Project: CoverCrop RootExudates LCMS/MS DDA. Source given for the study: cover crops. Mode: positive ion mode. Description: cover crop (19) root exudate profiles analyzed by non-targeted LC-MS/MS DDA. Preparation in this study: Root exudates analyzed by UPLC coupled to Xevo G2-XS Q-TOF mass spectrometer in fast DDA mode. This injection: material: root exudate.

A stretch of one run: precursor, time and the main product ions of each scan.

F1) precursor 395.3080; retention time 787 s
195.065/1000 123.122/681 354.381/653 121.096/583 137.138/542 284.284/500
177.165/458 217.155/389 193.121/361 264.205/347 268.176/333 220.206/319
249.250/306 258.138/306 138.129/292 142.166/292 179.178/292 203.091/292

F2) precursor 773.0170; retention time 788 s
773.020/1000 556.359/46 487.103/24 222.091/24 755.190/22 230.120/21
523.389/19 711.511/17 758.008/17 382.102/17 611.296/17 117.089/16
133.093/15 147.078/15 191.084/15 603.399/15 411.155/15 291.198/14

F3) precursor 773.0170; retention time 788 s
773.017/1000 758.026/50 727.478/48 570.825/39 341.099/38 603.341/33
697.816/29 695.125/28 101.065/26 518.523/26 603.315/26 733.398/22
341.118/21 397.242/21 469.285/21 643.323/21 732.380/21 676.391/20

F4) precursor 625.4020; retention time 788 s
607.828/1000 607.322/960 314.980/920 549.897/920 153.084/880 440.289/880
589.171/880 424.892/840 615.067/800 265.166/760 482.130/760 101.068/720
147.103/720 231.114/720 264.193/720 580.780/720

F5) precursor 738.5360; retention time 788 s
423.178/1000 551.119/1000 616.419/824 665.514/775 675.519/675 343.238/625
577.528/600 177.119/550 413.359/525 451.346/525 668.651/525 694.585/525
715.942/525 101.062/500 550.499/500 606.423/500 287.202/475 175.126/450

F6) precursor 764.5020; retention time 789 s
764.512/1000 395.230/51 355.248/46 465.095/46 686.778/44 680.478/42
659.964/39 737.461/37 705.473/35 173.149/33 176.020/33 255.122/33
682.943/33

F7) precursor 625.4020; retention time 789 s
501.395/1000 407.133/934 620.153/833 175.133/800 598.348/800 353.147/767
68.995/700 581.031/700 519.264/667 614.735/667 387.744/634 431.094/634
434.286/634 315.122/600 360.236/600 511.256/600 580.428/600 585.404/600

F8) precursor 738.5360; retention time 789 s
175.129/1000 623.411/766 293.195/681 561.531/660 435.271/638 613.498/532
486.731/468 461.361/425 224.168/404 457.317/404 698.978/404 227.125/383
433.281/383

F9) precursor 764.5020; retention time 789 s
764.510/1000 395.194/39 394.333/33 245.153/32 323.272/32 157.127/31
131.071/29 319.230/29 101.062/28 666.265/28 224.058/26 259.241/26
521.363/26 738.410/26

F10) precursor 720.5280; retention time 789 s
702.549/1000 516.226/705 132.988/591 448.293/591 547.331/591 679.263/545
704.688/545 173.125/500 183.102/477 403.209/477 471.916/477 103.078/455
414.482/455 637.943/455 299.193/432 436.215/432 442.278/432 453.327/432

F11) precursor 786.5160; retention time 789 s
786.521/1000 673.442/56 355.070/40 278.220/34 475.016/31 693.125/29
734.558/23 156.041/20 522.959/20 746.956/20

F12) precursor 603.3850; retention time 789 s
547.329/1000 247.240/842 533.520/789 81.035/605 562.991/579 231.157/553
284.139/553 123.125/526 218.046/526 433.404/526 457.407/526 494.340/526
557.471/500 365.075/474

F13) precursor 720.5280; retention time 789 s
720.537/1000 567.862/20 578.507/20 442.219/17 390.244/15 275.114/14
523.325/14 659.722/14 661.221/14 100.119/13 449.295/13 482.284/13
662.428/13 685.529/13

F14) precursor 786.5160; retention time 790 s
786.519/1000 569.361/48 757.519/44 485.493/39 299.257/29 570.389/29
601.699/26 442.303/25 746.001/25 225.187/23 699.474/23 778.393/23

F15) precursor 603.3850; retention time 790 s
417.355/1000 273.891/702 209.137/684 437.235/667 563.463/596 561.356/544
574.699/491 560.799/421 563.270/421 254.189/386 583.386/386 507.206/368
557.345/368 445.295/333 233.015/316

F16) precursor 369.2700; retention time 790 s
193.090/1000 217.052/621 267.140/603 69.071/569 179.109/569 306.044/569
253.111/517 152.066/500 245.199/466 131.083/431 137.056/414 136.079/362
120.087/345 135.119/345 153.096/345 352.232/328 98.919/310 179.125/310

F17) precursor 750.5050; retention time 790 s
750.502/1000 728.823/121 204.162/86 697.736/86 732.748/74 223.139/60
289.051/58 433.191/52 233.174/50 190.063/45 325.152/45 467.374/39
515.941/39 705.310/39 710.415/37 736.788/37 225.156/34 291.225/34

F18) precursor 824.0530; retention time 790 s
551.483/1000 587.421/877 457.273/816 609.704/653 762.665/530 817.956/449
321.202/429 783.343/408 405.265/388 424.189/388 805.857/388 115.076/367
369.105/367 488.366/367 528.065/367 531.160/367 745.525/367

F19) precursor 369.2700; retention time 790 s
95.014/1000 277.152/692 283.063/615 165.986/526 164.084/523 221.077/508
110.024/446 207.100/415 123.044/385 193.081/385 239.115/385 149.129/354
167.074/354 309.327/354 96.091/308 161.130/292 249.124/292 281.166/292

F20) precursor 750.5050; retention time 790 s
750.511/1000 145.104/41 733.785/41 441.222/37 205.151/36 448.338/31
487.341/31 586.504/29 732.741/28 707.943/27 734.831/27 374.252/25
411.231/25 614.597/25 654.826/25 489.195/23 488.755/22 707.396/22

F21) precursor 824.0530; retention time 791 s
824.051/1000 621.414/58 529.107/50 157.121/44 624.868/42 583.211/41
238.202/39 807.504/39 324.675/35 701.759/32 742.969/32 789.529/32

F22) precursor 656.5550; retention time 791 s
348.151/1000 397.215/596 620.910/558 359.206/538 375.299/538 87.037/481
115.075/442 433.208/442 281.045/404 288.240/404 383.179/404 177.113/385
262.202/385 276.192/385 375.272/365

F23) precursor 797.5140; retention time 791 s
797.519/1000 406.308/27 211.960/25 403.301/25 417.777/24 507.393/23
443.190/21 680.414/20 139.107/19 180.107/19 633.768/19

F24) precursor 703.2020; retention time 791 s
356.076/1000 430.092/704 371.102/650 357.072/608 429.094/483 342.023/483
341.028/471 355.071/430 281.044/416 282.058/412 372.108/353 223.074/350
356.063/272 431.107/262 445.122/238 343.004/209 447.126/209 355.084/198

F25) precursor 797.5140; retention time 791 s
797.510/1000 530.805/96 123.949/82 670.534/69 215.225/47 769.483/38
347.210/35 658.803/35 702.172/35 519.291/31 709.786/28 783.287/28

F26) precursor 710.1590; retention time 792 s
710.161/1000 389.241/37 465.376/33 563.410/28 447.289/26 695.382/26
133.088/23 679.476/23 243.156/23 387.236/23 369.273/21 389.265/20
429.274/20 626.401/19 186.126/18 353.234/18 520.359/18 373.168/17

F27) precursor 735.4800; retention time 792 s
726.055/1000 637.468/717 582.373/623 117.092/604 609.397/547 650.398/491
717.726/378 325.213/359 633.435/359 654.933/359 706.245/359 107.018/340
253.218/340 651.468/340 653.004/340

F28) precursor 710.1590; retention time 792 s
710.168/1000 573.210/15 307.875/12 606.393/9 693.667/9 511.197/8
186.088/8 553.357/8 669.386/7 427.149/6 553.327/6 175.135/6
511.269/6 698.725/6 707.637/6 101.058/6 186.117/6 215.144/6

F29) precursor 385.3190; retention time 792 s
175.159/1000 367.169/570 357.118/430 81.071/380 131.067/279 293.710/266
83.082/241 254.201/241 367.340/241 123.045/228 137.046/228 218.114/228
231.176/228 328.298/228

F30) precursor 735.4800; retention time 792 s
735.486/1000 562.359/129 175.140/91 615.365/77 694.296/63 226.164/55
328.215/52 460.229/50 488.098/50 516.336/50 607.361/50 615.496/50

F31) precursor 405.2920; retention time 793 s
231.220/1000 183.189/914 81.071/634 355.343/595 109.108/570 291.224/516
151.064/419 150.051/333 259.247/322 117.040/301 137.142/301 251.232/269
388.310/269 169.110/258 205.115/258 248.158/258 149.132/247 163.149/247

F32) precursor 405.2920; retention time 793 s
149.038/1000 323.256/795 149.046/754 180.956/719 121.103/694 134.024/631
246.253/606 163.063/479 226.831/454 261.261/454 265.922/404 163.052/391
233.148/391 233.235/391 163.147/366 356.350/341 247.147/328 207.117/315

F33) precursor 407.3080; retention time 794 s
137.133/1000 123.123/706 109.103/487 357.352/399 107.083/371 251.052/357
177.164/336 119.085/294 366.373/287 163.148/280 105.037/266 109.107/253
233.216/252 309.076/238 165.170/217 133.104/182 161.096/175 205.193/175

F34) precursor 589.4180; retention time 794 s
117.090/1000 202.154/959 199.136/667 116.048/500 340.200/500 215.164/479
336.243/479 463.360/458 268.730/417 436.219/417 507.807/417 530.409/417
175.127/396 447.076/396 99.079/375 385.175/375 390.211/375 548.964/375

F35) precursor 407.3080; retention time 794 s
149.137/1000 366.374/878 245.234/528 191.184/380 161.139/296 177.163/296
367.389/268 121.110/241 95.088/222 121.101/222 173.127/222 109.101/213
151.142/194 193.194/194 231.136/194 176.129/185 207.210/185 247.248/185

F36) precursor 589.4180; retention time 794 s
366.130/1000 118.101/940 157.123/940 117.093/640 529.442/540 209.008/520
175.139/480 475.097/460 507.796/460 305.120/400 398.320/400 421.148/400
120.042/360 224.144/360

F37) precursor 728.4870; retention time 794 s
728.495/1000 385.369/14 157.134/11 698.461/11 341.013/10 483.710/10
622.401/9 667.545/7 178.918/6 233.169/6 355.078/6 394.264/6
399.247/5 400.794/5

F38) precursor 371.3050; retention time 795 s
267.000/1000 73.048/267 85.105/260 203.159/206 236.119/206 109.104/205
194.125/200 302.230/182 243.213/176 268.008/170 83.085/158 174.122/146
259.211/146 164.154/133 239.101/133 343.236/133 353.342/127 74.093/115

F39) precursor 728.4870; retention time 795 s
728.496/1000 117.094/9

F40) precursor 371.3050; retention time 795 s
266.999/1000 267.013/958 97.102/781 269.024/667 203.964/517 354.342/477
125.118/449 159.045/381 70.076/340 281.049/340 150.039/327 313.284/327
124.124/300 217.156/300 243.213/300 181.046/286 69.074/272 83.085/272

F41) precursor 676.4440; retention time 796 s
676.454/1000 171.106/88 227.216/78 460.142/73 151.152/58 175.135/53
583.402/51 589.445/51 603.316/51 524.417/48 652.791/41 135.116/39
425.268/36 143.063/34 184.890/32 405.245/32 509.115/32 563.273/32

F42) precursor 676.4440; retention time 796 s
505.356/1000 57.031/638 160.139/596 479.317/596 617.423/575 433.966/553
658.719/553 401.167/511 617.335/489 123.938/447 416.266/447 315.194/425
554.911/425 636.369/425 647.623/425 295.176/404 461.273/404 633.276/404

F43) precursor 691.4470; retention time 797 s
663.439/1000 238.130/903 228.150/732 215.141/683 584.109/634 564.334/586
628.442/586 633.154/586 446.276/561 375.090/537 602.388/537 650.989/512
546.451/488 665.461/488 190.115/464 353.247/464 559.438/464 601.496/439

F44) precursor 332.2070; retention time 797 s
332.206/1000 293.116/937 91.053/812 221.108/687 288.173/687 289.682/687
258.189/656 113.102/625 248.241/625 274.175/625 276.172/594 133.098/562

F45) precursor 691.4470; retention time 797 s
549.542/1000 606.309/627 551.500/446 475.353/410 402.256/374 530.307/337
510.314/313 233.189/277 461.522/277 602.057/277 398.291/265 357.081/241
550.376/241 597.019/241 265.076/229 371.106/229 493.230/229 162.105/217

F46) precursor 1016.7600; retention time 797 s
1016.748/1000 227.201/162 1000.751/18 131.075/16 990.663/13 818.595/11
359.271/10 725.973/10 597.917/9 868.165/9 999.735/9 820.130/9
825.561/9 999.703/9 117.090/8 403.308/8

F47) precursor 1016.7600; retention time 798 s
1016.747/1000 227.200/178 227.210/139 359.286/87 228.220/57 271.237/41
542.322/39 999.723/28 973.564/21 975.940/17 126.107/17 934.040/17
229.205/14 789.469/14 549.459/14 564.616/14 657.362/14 938.138/14

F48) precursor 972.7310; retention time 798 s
972.724/1000 227.201/127 228.206/28 359.298/26 424.210/12 729.108/11
888.259/11 271.227/10 463.914/10 712.251/9 623.462/9 625.265/9
712.567/8 754.703/8 717.475/7 612.930/7 491.375/7 544.871/7

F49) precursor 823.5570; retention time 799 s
823.555/1000 481.250/49 111.084/46 117.092/45 551.497/34 743.454/32
695.500/29 777.269/27 548.004/23 610.581/23 816.236/23 124.090/22
405.322/22 700.991/21 239.230/20

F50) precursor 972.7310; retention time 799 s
972.723/1000 227.199/175 227.208/93 228.203/13 360.279/10 860.985/9
233.185/8 900.441/7 133.086/6 955.707/5

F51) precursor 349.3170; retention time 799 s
97.105/1000 201.090/927 149.120/818 263.162/673 55.055/582 292.213/545
121.101/488 181.080/473 112.126/455 69.069/437 137.135/437 205.186/437
109.099/400 121.106/385 107.083/382 67.055/364 332.264/364 107.072/345

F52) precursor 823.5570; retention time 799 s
823.549/1000 523.228/88 725.386/62 394.327/45 540.107/40 551.047/39
706.924/34 733.537/28 297.159/27 551.513/25 285.284/24 540.315/24
417.305/22 495.730/22 568.521/22

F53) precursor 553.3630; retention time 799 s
89.051/1000 483.133/346 536.264/296 149.022/284 177.111/284 513.314/284
543.069/272 89.057/259 57.033/235 536.408/235 253.241/222 513.340/222

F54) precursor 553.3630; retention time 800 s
204.027/1000 395.153/970 412.188/940 429.289/940 456.744/819 153.049/788
513.417/727 265.103/697 283.127/697 293.146/667 158.983/546 258.938/546
300.315/546 341.174/546 353.157/546 540.074/546

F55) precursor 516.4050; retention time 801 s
414.297/1000 499.386/1000 359.269/917 133.099/806 370.275/750 438.392/750
499.312/750 219.171/694 217.058/667 471.293/667 117.071/611 315.194/611
327.256/611 105.005/583 250.195/583 371.158/583 235.092/556 401.259/528

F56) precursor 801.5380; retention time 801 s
801.540/1000 175.130/35 785.034/30 635.103/27 456.366/22 666.415/22
737.475/22 767.087/22 97.071/20 141.165/19 290.204/19 632.693/18
740.339/18 741.050/18 250.146/17 383.336/17 319.254/16 761.335/16

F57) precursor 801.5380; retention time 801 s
801.538/1000 752.245/73 439.817/29 618.620/28 794.536/24 267.159/23
157.123/18 191.045/18 409.766/18 527.239/17 451.250/16 627.487/16
159.136/14 487.341/14 719.916/14

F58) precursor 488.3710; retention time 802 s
488.364/1000 327.256/622 328.254/149 57.073/121 447.317/109 83.092/104
99.119/93 260.254/91 109.105/88 447.287/72 163.074/67 215.058/56
289.174/56 57.067/53 307.168/53 450.275/53 247.206/51 400.342/51

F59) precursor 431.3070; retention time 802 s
179.080/1000 259.148/812 97.109/782 151.067/782 133.107/768 149.050/580
390.189/580 178.070/522 323.235/507 177.076/493 343.234/493 175.059/478
361.261/478 95.090/464 238.210/420 243.114/391 203.090/348 386.295/348

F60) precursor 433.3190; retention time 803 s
317.328/1000 177.074/878 307.216/775 311.175/775 149.021/735 97.065/673
132.039/572 184.121/531 415.340/531 159.121/510 173.144/510 360.142/510
105.069/490 393.314/490 219.209/449 261.227/449 384.367/449 95.082/429

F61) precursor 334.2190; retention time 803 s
334.220/1000 277.107/522 235.135/484 291.130/426 237.068/387 305.114/368
105.067/348 174.127/348 305.187/348 320.127/348

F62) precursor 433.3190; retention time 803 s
149.144/1000 393.317/956 149.023/933 259.257/889 231.205/844 163.061/667
85.102/600 163.152/578 123.126/556 330.334/556 149.029/534 107.089/533
201.167/533 202.040/511 203.050/489 177.086/444 345.995/444 195.089/422

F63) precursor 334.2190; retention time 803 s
264.146/1000 262.164/920 306.124/760 293.054/640 294.044/620 157.100/560
195.114/560 223.139/540 248.146/540 225.081/480 157.109/460 250.152/420
319.158/420 69.042/400 135.078/400 243.981/400 263.073/400 265.066/400

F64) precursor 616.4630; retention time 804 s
327.256/1000 328.257/152 111.044/79 256.198/68 201.118/49 279.211/46
288.942/34 85.098/33 326.315/33 201.107/32

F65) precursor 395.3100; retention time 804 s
95.089/1000 250.270/418 355.307/408 333.146/369 255.123/320 231.215/291
255.857/282 138.100/272 107.086/233 313.009/223 351.080/223 96.087/214
129.066/214 109.108/204 262.269/204 81.076/194 203.147/194 317.324/194

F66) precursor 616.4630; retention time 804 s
327.255/1000 328.254/129 129.059/79 328.271/67 605.420/57 111.042/55
263.204/40

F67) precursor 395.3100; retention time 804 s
165.163/1000 109.110/931 343.338/724 135.109/709 81.071/651 345.364/636
232.225/606 199.155/576 345.344/576 119.086/562 289.289/488 305.326/488
156.061/473 233.223/444 247.247/444 346.371/444 175.062/429 205.194/429

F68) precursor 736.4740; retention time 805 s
736.478/1000 637.995/119 175.138/103 492.208/56 108.085/36 183.173/36
413.296/36 606.937/36 173.118/34 238.029/34 533.455/34 459.348/32
545.356/32 673.489/32

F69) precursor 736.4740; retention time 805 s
736.484/1000 577.232/117 226.145/106 117.088/80 233.186/59 719.597/58
89.064/49 215.165/47 681.971/45 291.211/42 473.383/38 438.991/37
157.121/35 185.131/35 100.924/33 275.187/33 541.396/33 661.468/33

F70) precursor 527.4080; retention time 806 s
133.096/1000 487.269/468 328.216/419 331.260/403 486.355/403 430.300/355
178.120/339 134.087/323 245.162/323 500.310/323 512.246/323 313.368/306
413.104/306 486.393/306 519.326/306 239.151/290 486.318/290 500.277/290

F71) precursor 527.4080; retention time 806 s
135.096/1000 271.144/1000 215.079/660 341.252/580 487.270/560 89.058/540
367.312/520 390.394/520 270.164/500 500.305/500 446.794/480 509.269/480
178.119/460 126.090/440 428.379/380 455.220/380 133.083/360 135.111/360

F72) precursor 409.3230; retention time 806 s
109.108/1000 359.379/749 81.071/605 123.115/501 123.122/449 121.100/400
101.043/380 95.099/364 193.210/300 242.202/300 179.187/280 223.140/270
360.396/260 369.242/260 105.040/250 107.092/250 219.214/250 250.134/240

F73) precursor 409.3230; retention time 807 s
359.372/1000 123.117/830 149.138/793 179.174/701 205.204/683 109.103/664
111.118/572 97.108/553 298.193/535 105.071/517 277.216/498 241.194/480
135.109/461 274.209/461 144.045/443 359.363/424 69.070/406 263.271/406

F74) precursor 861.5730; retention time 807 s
861.572/1000 706.435/68 409.346/62 443.339/52 419.244/50 844.542/50
658.392/48 803.592/41 848.598/41 417.235/39 125.069/37 241.919/37
581.421/37
